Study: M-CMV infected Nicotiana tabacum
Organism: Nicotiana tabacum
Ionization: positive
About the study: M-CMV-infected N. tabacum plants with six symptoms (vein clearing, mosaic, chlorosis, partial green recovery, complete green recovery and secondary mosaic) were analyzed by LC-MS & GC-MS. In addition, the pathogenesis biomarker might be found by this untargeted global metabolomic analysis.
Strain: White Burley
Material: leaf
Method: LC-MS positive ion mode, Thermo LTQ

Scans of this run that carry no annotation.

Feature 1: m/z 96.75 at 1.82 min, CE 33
strong (>30%): 95.94 96.92

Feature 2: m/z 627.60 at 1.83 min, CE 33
strong (>30%): 219.08 544.50 570.54
medium (5-30%): 188.14 193.11 211.26 220.21 285.32 465.50 545.63 571.66 584.54 585.52 596.50 609.55
weak (<5%): 391.53

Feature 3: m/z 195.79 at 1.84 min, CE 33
strong (>30%): 163.78
medium (5-30%): 138.05 163.01 177.08 181.71
weak (<5%): 178.02 178.95

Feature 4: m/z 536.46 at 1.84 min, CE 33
strong (>30%): 312.24 314.30 356.26 374.38
medium (5-30%): 220.13 238.21 240.23 281.29 284.36 313.26 315.27 328.27 330.41 357.27 372.32 375.40 474.36 490.43 518.52 519.18
weak (<5%): 294.31 503.02

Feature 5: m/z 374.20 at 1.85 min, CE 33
strong (>30%): 198.11
medium (5-30%): 123.97 180.07
weak (<5%): 199.18

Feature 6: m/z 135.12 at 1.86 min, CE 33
strong (>30%): 89.02
medium (5-30%): 135.15
weak (<5%): 88.18

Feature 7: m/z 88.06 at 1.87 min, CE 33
strong (>30%): 87.99
medium (5-30%): 87.08

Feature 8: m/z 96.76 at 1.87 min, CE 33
strong (>30%): 96.88
weak (<5%): 68.92

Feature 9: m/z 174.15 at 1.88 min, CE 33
strong (>30%): 127.01 127.89
medium (5-30%): 126.16
weak (<5%): 156.08 157.02

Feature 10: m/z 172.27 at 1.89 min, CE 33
strong (>30%): 125.07 126.08 127.05
medium (5-30%): 123.94 155.03
weak (<5%): 155.97

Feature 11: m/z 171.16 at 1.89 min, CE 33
strong (>30%): 124.17 125.08 126.06
medium (5-30%): 154.09
weak (<5%): 153.06 155.08

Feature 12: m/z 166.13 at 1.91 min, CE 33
strong (>30%): 119.99
weak (<5%): 148.91
